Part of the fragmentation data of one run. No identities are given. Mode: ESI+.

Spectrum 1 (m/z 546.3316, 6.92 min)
m/e,I
119.0884,227
227.7911,64
263.0464,224
265.0587,196
319.1058,301
375.1121,129
375.1725,270
402.3755,55
432.2434,92
433.9092,74
480.8395,46
482.1018,129
487.2480,98
487.2960,1000
488.3157,126
492.4692,37
509.2899,117
509.4467,117
526.2531,147
527.2271,114

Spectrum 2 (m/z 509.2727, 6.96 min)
m/e,I
204.8756,159
292.7980,176
327.2285,172
335.8501,77
348.8608,120
358.8816,47
367.8273,90
375.2019,163
453.2064,215
456.2083,137
509.2688,1000

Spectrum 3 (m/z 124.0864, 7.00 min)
m/e,I
123.0914,102
124.0861,1000

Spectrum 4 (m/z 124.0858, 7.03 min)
m/e,I
115.9546,46
124.0869,1000

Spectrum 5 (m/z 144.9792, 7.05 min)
m/e,I
103.9538,187
121.9642,395
144.9792,1000

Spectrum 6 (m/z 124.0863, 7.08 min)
m/e,I
124.0856,1000
124.1693,174
124.2499,99
124.3609,212

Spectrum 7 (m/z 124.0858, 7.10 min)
m/e,I
83.0565,151
124.0857,1000

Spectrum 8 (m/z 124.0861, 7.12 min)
m/e,I
124.0342,195
124.0851,1000

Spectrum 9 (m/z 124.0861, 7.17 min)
m/e,I
117.1579,49
124.0856,1000

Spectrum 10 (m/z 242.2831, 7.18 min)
m/e,I
80.9481,1000
182.1162,638
198.9611,554
225.1946,662

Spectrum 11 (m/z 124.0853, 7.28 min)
m/e,I
123.0889,172
124.0124,106
124.0845,1000

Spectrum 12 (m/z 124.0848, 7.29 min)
m/e,I
115.9637,99
124.0871,1000

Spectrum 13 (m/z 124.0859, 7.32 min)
m/e,I
124.0540,163
124.0869,1000

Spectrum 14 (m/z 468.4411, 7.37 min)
m/e,I
84.0818,225
95.0864,239
267.1574,170
311.2958,239
368.3559,321
369.3577,151
370.3847,216
451.4156,197
466.3865,147
466.5412,161
466.8615,289
468.4458,1000

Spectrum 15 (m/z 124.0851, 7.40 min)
m/e,I
123.0880,66
124.0199,56
124.0367,157
124.0862,1000

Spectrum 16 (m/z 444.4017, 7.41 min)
m/e,I
201.0845,109
311.2890,384
312.2563,83
312.2964,143
378.0261,143
388.8332,125
408.9432,47
444.4007,1000

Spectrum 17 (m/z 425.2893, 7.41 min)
m/e,I
162.9938,56
237.0961,83
381.1920,50
425.2877,1000

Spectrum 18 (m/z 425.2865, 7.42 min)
m/e,I
191.0695,48
191.9221,50
232.9085,52
241.0633,44
286.2359,24
331.0616,25
363.0095,44
368.2156,82
369.2076,51
379.8623,82
382.9972,48
423.1991,72
423.2255,49
425.2852,1000

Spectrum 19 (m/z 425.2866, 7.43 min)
m/e,I
193.1289,63
309.1321,55
355.1273,30
423.2679,48
425.2836,1000

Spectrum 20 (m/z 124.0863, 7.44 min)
m/e,I
124.0361,124
124.0850,1000
124.2527,28

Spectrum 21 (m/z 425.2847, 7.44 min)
m/e,I
165.0217,165
220.8530,100
262.9499,161
281.1669,238
381.2952,96
384.9859,219
419.9483,88
425.2890,1000

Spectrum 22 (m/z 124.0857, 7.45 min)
m/e,I
123.0905,223
124.0322,155
124.0861,1000

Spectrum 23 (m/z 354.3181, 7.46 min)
m/e,I
117.0738,153
121.0690,153
147.0832,217
231.2139,98
313.2843,190
315.0649,60
317.0270,108
329.2776,103
331.2988,762
332.2981,211
332.6531,41
349.3227,117
354.3161,1000

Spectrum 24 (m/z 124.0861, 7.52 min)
m/e,I
123.0798,232
123.1163,95
124.0864,1000

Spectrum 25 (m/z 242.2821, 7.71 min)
m/e,I
98.1072,193
242.2842,1000

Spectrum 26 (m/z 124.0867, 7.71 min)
m/e,I
124.0846,1000
124.3866,28

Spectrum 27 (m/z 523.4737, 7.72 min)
m/e,I
117.0787,82
163.9009,59
207.2104,65
208.2106,153
225.2156,73
289.0189,22
291.0573,80
331.1395,127
338.1999,73
357.1884,82
383.2082,57
457.8205,116
464.2137,108
464.9816,49
523.4700,1000

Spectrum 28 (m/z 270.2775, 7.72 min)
m/e,I
151.4919,23
270.2758,1000

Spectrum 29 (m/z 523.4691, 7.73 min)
m/e,I
111.1136,170
151.1493,232
308.2256,178
339.2829,205
383.1678,147
523.4688,1000

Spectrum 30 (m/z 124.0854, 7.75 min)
m/e,I
123.0668,57
123.1960,27
124.0857,1000

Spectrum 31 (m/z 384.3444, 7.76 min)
m/e,I
120.0221,116
189.0441,130
223.0971,232
303.2983,179
338.2836,179
338.3433,1000
339.3373,251
345.0588,343
366.3335,391
366.9125,58

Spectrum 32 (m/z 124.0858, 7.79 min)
m/e,I
115.9669,75
124.0859,1000

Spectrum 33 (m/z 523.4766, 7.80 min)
m/e,I
95.0820,177
123.1143,110
216.9265,131
239.0636,106
288.8751,121
371.0314,128
436.9909,142
483.3271,192
485.2110,149
521.8015,53
523.4744,1000

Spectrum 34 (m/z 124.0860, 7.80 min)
m/e,I
123.0750,94
123.0959,99
123.9671,28
124.0335,104
124.0857,1000

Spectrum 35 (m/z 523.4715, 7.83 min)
m/e,I
109.1027,267
124.8828,111
162.8906,135
408.8691,126
521.2283,120
523.4647,1000

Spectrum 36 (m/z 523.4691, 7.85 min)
m/e,I
159.0557,192
217.1395,153
236.2800,180
247.8494,48
258.9871,147
299.2542,117
325.0381,99
381.2860,288
382.3003,135
400.0014,45
421.1979,48
437.1690,165
441.2257,150
480.7705,96
523.4715,1000

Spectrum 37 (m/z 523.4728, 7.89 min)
m/e,I
90.9752,137
155.1078,164
261.0120,164
270.3135,104
300.1456,131
301.0486,179
381.2994,239
393.8241,104
420.7984,84
423.3579,66
467.2159,167
481.2405,143
482.2503,93
523.4727,1000

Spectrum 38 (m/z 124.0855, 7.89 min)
m/e,I
123.8864,21
124.0362,44
124.0853,1000

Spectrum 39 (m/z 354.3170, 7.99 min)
m/e,I
103.0556,192
131.0855,136
147.0835,146
216.9110,102
218.9289,124
222.0460,130
229.2055,102
251.2733,115
271.1625,115
295.2975,146
313.2875,458
321.2842,111
331.3056,1000
332.2979,164
337.2250,198
339.2121,118
354.3173,935

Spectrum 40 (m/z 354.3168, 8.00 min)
m/e,I
75.0255,131
80.9449,100
117.0711,127
124.0817,153
131.0920,92
147.0806,211
163.1113,194
167.1747,27
284.8169,59
308.9038,51
313.2858,151
331.2209,92
331.2981,708
332.2467,68
332.2787,90
332.3065,119
333.3031,112
349.3075,92
349.3291,110
354.3145,1000

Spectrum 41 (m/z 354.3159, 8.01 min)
m/e,I
77.0053,64
95.0154,114
97.0134,164
117.0565,176
117.0697,164
131.0872,104
147.0678,81
173.1370,126
226.9575,95
236.0837,176
253.3010,36
296.9081,78
313.2386,90
313.2918,278
331.3020,1000
332.3008,107
333.2960,126
335.2284,76
349.3090,88
354.3189,832

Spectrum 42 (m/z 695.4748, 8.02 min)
m/e,I
111.0882,62
111.1128,30
151.1491,54
183.1777,47
205.1919,68
207.2169,79
225.2222,102
299.2201,30
299.2567,121
299.2949,24
523.4673,1000
524.4250,54
524.4846,224
525.5789,28
526.9505,23
554.6629,42
649.9227,44
692.5842,58

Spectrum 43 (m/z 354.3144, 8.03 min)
m/e,I
97.0457,113
111.0635,223
121.0637,113
131.0865,189
140.0756,183
230.1338,203
242.8479,130
313.2692,192
331.1945,113
331.3021,1000
332.2477,259
332.3034,271
349.3187,85
354.3116,580

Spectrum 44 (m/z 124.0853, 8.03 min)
m/e,I
124.0365,106
124.0601,91
124.0858,1000

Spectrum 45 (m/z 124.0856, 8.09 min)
m/e,I
123.9659,101
124.0684,201
124.0869,1000
124.4035,15

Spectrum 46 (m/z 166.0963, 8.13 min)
m/e,I
80.9495,211
166.0943,1000

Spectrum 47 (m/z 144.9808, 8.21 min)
m/e,I
116.1715,28
118.0655,135
121.9654,1000
144.9784,902

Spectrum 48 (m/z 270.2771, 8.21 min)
m/e,I
109.0947,116
213.0774,21
225.1118,110
251.2071,113
270.2736,1000

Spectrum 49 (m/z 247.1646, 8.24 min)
m/e,I
80.9452,104
107.9701,64
124.0643,88
124.0845,1000
125.0874,204
183.1026,59
187.1037,81
204.9884,88
212.0803,78

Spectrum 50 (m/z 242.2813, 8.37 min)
m/e,I
185.8843,1000

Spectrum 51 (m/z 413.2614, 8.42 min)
m/e,I
109.1023,92
128.1174,124
225.0620,95
263.1246,109
293.1188,202
300.8079,104
301.1294,129
331.0962,47
360.1602,109
397.3781,117
413.2653,1000

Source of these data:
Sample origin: Staphylococcus aureus
Acquired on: maXis
This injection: clinical group: atopic dermatitis; material: bacterial isolate extract; extract: ethyl acetate/methanol 50/50, SPE Oasis HLB
Title: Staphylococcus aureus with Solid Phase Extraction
